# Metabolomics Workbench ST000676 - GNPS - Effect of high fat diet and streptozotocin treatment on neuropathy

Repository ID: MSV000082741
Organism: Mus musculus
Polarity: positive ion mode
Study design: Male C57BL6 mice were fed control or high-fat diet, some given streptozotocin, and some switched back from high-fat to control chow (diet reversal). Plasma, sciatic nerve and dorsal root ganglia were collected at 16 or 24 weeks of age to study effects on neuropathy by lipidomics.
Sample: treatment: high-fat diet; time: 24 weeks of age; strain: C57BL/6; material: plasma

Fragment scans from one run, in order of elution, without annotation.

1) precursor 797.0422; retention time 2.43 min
strong (>30%): 524.372 546.353
medium (5-30%): 487.278 797.038
weak (<5%): 104.108 184.073 506.361 547.357

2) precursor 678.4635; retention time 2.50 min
strong (>30%): 618.182 678.466
medium (5-30%): 184.073 617.181
weak (<5%): 660.426

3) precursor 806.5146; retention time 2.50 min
strong (>30%): 524.360 546.348
medium (5-30%): 104.105 184.072 487.286 488.280 544.352 544.857 547.357 562.320 563.323 746.296 746.416 747.389 747.417 788.448 788.535 788.569

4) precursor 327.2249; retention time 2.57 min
strong (>30%): 327.227
medium (5-30%): 98.983 174.990 215.023 309.211
weak (<5%): 81.077 152.063 153.067 168.052 171.072 233.041 251.006 251.048 266.250 286.164 309.126 309.296 310.280

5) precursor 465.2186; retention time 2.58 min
strong (>30%): 235.150 331.142
medium (5-30%): 131.082 184.073 205.101 220.123 223.146 223.161 225.071 237.167 299.120 361.197 361.216 403.218 403.246 430.373
weak (<5%): 74.097 313.134

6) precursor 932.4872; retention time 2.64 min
strong (>30%): 637.304 654.331
medium (5-30%): 581.242 932.481
weak (<5%): 279.159

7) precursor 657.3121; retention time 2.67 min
strong (>30%): 640.316
medium (5-30%): 581.244 582.246 583.249 584.253 616.176 637.304 638.310 639.311
weak (<5%): 527.187 528.193 654.332 655.344

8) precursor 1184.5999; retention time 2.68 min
strong (>30%): 531.275 1184.604
medium (5-30%): 397.202 548.302 637.309
weak (<5%): 119.085 411.178 654.332

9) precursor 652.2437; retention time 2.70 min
strong (>30%): 184.074 635.288
medium (5-30%): 637.298
weak (<5%): 124.998 185.078 579.227 633.248 643.314 644.341 650.327

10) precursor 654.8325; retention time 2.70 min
strong (>30%): 581.243 637.306 638.311
medium (5-30%): 337.024 393.086 525.180 582.247
weak (<5%): 469.119 526.184 654.831

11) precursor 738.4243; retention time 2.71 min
strong (>30%): 637.307 738.416
medium (5-30%): 102.128 581.243
weak (<5%): 101.108 102.091 525.189 659.284

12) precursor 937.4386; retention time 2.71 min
strong (>30%): 301.142 659.289 937.442

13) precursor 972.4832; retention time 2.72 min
strong (>30%): 637.307 654.334 972.484
medium (5-30%): 581.244 638.311
weak (<5%): 655.337

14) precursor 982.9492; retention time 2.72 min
strong (>30%): 637.308 675.259 982.943
medium (5-30%): 581.223 638.309 654.330 659.292
weak (<5%): 453.162 581.266 616.163 638.290 660.301 676.256 676.281

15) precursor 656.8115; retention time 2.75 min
strong (>30%): 583.247 637.305 639.313
medium (5-30%): 527.185 581.242 582.252 616.186 640.312 654.333 656.812
weak (<5%): 525.185 526.182 584.248 616.157 638.310

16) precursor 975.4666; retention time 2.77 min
strong (>30%): 659.287 975.460
medium (5-30%): 617.203 618.179 637.294 637.318 638.309 660.271 696.372 697.378 915.437
weak (<5%): 532.275 619.190 638.338 654.324 660.301 913.345 966.950

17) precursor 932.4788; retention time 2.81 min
strong (>30%): 637.305 654.333
medium (5-30%): 581.245 932.483

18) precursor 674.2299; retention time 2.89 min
strong (>30%): 614.178 616.175
medium (5-30%): 184.072 674.226
weak (<5%): 555.172 557.166

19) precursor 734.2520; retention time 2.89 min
strong (>30%): 616.177
medium (5-30%): 674.230 734.247
weak (<5%): 638.158

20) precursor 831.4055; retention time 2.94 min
strong (>30%): 553.256
medium (5-30%): 301.142 831.414
weak (<5%): 184.071

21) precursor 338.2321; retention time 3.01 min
strong (>30%): 59.062
medium (5-30%): 60.065 60.083 149.023 279.094
weak (<5%): 88.113 205.089 225.153 261.184 279.151 280.095

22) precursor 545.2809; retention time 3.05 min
strong (>30%): 435.170 545.278
medium (5-30%): 183.042 229.002 379.105
weak (<5%): 165.033

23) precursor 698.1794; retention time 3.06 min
strong (>30%): 638.158 698.176
medium (5-30%): 521.138 594.172 656.173
weak (<5%): 498.149

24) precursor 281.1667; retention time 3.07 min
strong (>30%): 149.022 150.025 151.027
medium (5-30%): 205.084 206.089 207.090 281.166
weak (<5%): 121.028 123.034

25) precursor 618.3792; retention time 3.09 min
strong (>30%): 618.375
medium (5-30%): 88.113 531.262 531.286 559.168
weak (<5%): 88.076 119.084 411.177 499.174 500.147 557.164 558.156 573.318 616.189 616.225

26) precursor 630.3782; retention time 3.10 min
strong (>30%): 531.276 630.380
medium (5-30%): 100.111 119.085 397.205
weak (<5%): 83.085 157.090 158.901 219.178 263.129 302.144 307.118 527.225 527.255 545.255 570.172 594.941 613.348

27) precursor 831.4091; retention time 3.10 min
strong (>30%): 553.255
medium (5-30%): 301.141 831.412
weak (<5%): 184.071 532.286 795.554 813.545

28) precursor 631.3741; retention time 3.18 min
strong (>30%): 631.378
medium (5-30%): 614.182
weak (<5%): 59.064 353.253 496.152 532.285 546.362 558.277 571.264 573.311 603.149 613.157 613.330 613.479 613.509 614.222 614.341 614.367

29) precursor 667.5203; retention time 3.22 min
strong (>30%): 667.519
medium (5-30%): 309.210 323.226 607.499
weak (<5%): 327.218 341.241 383.244

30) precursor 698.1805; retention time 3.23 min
strong (>30%): 638.159 698.180
medium (5-30%): 521.134 594.178 656.175

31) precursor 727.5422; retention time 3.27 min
strong (>30%): 667.520
medium (5-30%): 309.209 383.249 443.269 727.539
weak (<5%): 323.224 544.406 607.493 668.408

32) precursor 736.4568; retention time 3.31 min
strong (>30%): 736.450
medium (5-30%): 553.387 618.181 677.379 678.471
weak (<5%): 184.074 430.241 574.380 616.169 617.173 634.196 640.170 676.119 676.186 676.219 676.248 676.337 676.528

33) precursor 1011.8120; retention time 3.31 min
strong (>30%): 667.523 1011.811
medium (5-30%): 727.539 951.604 951.645 951.709
weak (<5%): 309.202 383.250 653.520 727.374 727.443 727.520 951.770 951.791 952.626 994.613

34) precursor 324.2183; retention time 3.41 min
strong (>30%): 149.023 279.159 324.221
medium (5-30%): 205.089 289.167 289.222
weak (<5%): 59.051 107.084 119.089 123.118 169.095 263.981 279.089 279.105 289.177 307.169 307.212

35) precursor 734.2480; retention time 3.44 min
strong (>30%): 616.176
medium (5-30%): 638.155 674.233 734.248

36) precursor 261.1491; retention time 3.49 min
strong (>30%): 98.978 159.998
medium (5-30%): 98.969 99.979 158.988 158.999 178.056 201.068 220.046 242.950

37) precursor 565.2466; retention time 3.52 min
strong (>30%): 565.246
medium (5-30%): 223.053 279.111 453.127 509.182
weak (<5%): 159.088 205.045 215.141 271.206 425.315 444.980 467.126 509.210 520.830 521.204 521.236

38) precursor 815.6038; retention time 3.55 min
strong (>30%): 413.267
medium (5-30%): 184.073 425.323 797.557
weak (<5%): 797.591

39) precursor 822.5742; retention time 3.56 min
strong (>30%): 822.566
medium (5-30%): 353.248 371.259 389.269 629.521
weak (<5%): 184.070 253.196 271.199 307.242 325.253 335.237 415.211 432.224 432.246 611.512 611.536 629.483 804.555

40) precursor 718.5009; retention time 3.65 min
strong (>30%): 616.176
medium (5-30%): 718.503
weak (<5%): 184.073 557.167 617.179

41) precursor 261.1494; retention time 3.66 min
strong (>30%): 98.976 99.978 201.080
medium (5-30%): 88.112 140.009 142.032 158.097 158.995 159.996 160.032 160.043 174.107 184.100 201.019 202.103 208.141 226.152

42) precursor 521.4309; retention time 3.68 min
strong (>30%): 59.063 184.072
medium (5-30%): 503.321
weak (<5%): 89.058

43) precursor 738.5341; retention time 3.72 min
strong (>30%): 462.267 480.279 498.288
medium (5-30%): 126.022 337.256 348.325 355.261
weak (<5%): 88.113 319.238 337.232 478.737 651.368 678.201 697.260 720.531

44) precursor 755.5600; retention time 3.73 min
strong (>30%): 480.278 498.289 738.534 755.560
medium (5-30%): 337.252 355.264 462.266
weak (<5%): 126.021

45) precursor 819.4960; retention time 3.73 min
strong (>30%): 429.241 742.443 819.503
medium (5-30%): 219.172 524.281 778.469 801.593
weak (<5%): 184.072 220.098 306.113 757.439 778.493 778.519 783.575 801.459 801.571

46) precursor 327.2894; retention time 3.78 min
strong (>30%): 98.983 152.060 174.992 215.027 233.035 251.000 309.273 309.291
medium (5-30%): 80.972 153.069 219.208 228.085 237.219 239.239 244.964 251.049 310.293 310.320

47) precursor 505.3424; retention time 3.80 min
strong (>30%): 496.874 505.342
medium (5-30%): 59.063 133.084 134.067 149.023 168.044 177.109 265.163 338.223 370.738 373.312 391.303 423.348 459.275 487.425 488.363 503.298

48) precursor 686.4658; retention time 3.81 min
strong (>30%): 279.159 391.283
medium (5-30%): 149.023 167.032 205.085 686.462
weak (<5%): 113.132 261.149

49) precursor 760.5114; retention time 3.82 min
strong (>30%): 760.519
medium (5-30%): 502.262 520.266 742.494
weak (<5%): 148.004 177.087 177.109 184.073 267.979 370.305 377.244 484.252 502.237 519.198 520.301 547.306 704.346 742.522

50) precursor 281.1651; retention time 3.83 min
strong (>30%): 149.022 150.026 151.028
medium (5-30%): 206.090 207.092 281.166
weak (<5%): 121.029 122.029 123.034

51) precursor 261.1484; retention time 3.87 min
strong (>30%): 98.976 158.995
medium (5-30%): 59.070 88.111 160.038 201.025

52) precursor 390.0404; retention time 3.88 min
strong (>30%): 149.024 346.025 355.249 355.271 373.169 373.309 373.328
medium (5-30%): 88.108 111.042 111.094 311.298 331.995 349.059 349.177 355.074 355.299 372.312 373.250

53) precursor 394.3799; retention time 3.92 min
strong (>30%): 59.063 149.023 150.027 151.027 152.029
medium (5-30%): 116.142 167.032 168.039 169.037 170.041 263.159 281.162 282.165 377.335
weak (<5%): 121.030 264.153 281.182 323.260

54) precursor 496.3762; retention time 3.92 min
strong (>30%): 184.072 414.271 453.334 461.362 478.372
medium (5-30%): 104.106 153.054 355.359 413.269 419.354 435.323 478.328 479.399
weak (<5%): 62.062 321.193 443.371 478.255 478.435

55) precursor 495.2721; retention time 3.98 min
strong (>30%): 413.262
medium (5-30%): 477.396 495.270
weak (<5%): 301.142 445.366

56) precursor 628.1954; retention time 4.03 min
strong (>30%): 355.070 371.103 628.196
medium (5-30%): 171.080 223.065 267.001 281.051 297.081 341.017 429.088 445.121 517.250 593.143 611.292 611.324
weak (<5%): 207.030 241.074 611.154

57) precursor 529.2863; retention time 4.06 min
strong (>30%): 529.283
medium (5-30%): 223.044 271.203 413.255 417.149 417.220 473.210 473.238
weak (<5%): 59.062 88.109 170.967 267.120 279.125 297.130 353.182 473.285 494.408 527.631

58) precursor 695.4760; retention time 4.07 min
strong (>30%): 219.174 580.535 678.454 695.474
weak (<5%): 242.109 408.257 460.281 579.538 617.189 622.371

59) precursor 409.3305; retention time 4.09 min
strong (>30%): 149.022 392.287 409.328
medium (5-30%): 150.026 167.034
weak (<5%): 57.073 71.087 113.133 121.027 168.033 262.152 279.161 280.162 391.358

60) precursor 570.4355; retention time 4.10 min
strong (>30%): 177.090 570.437
medium (5-30%): 371.206
weak (<5%): 127.038 133.062 377.358 387.321 405.340 479.375 489.476 493.343 493.365 507.349 535.375 553.374 553.483
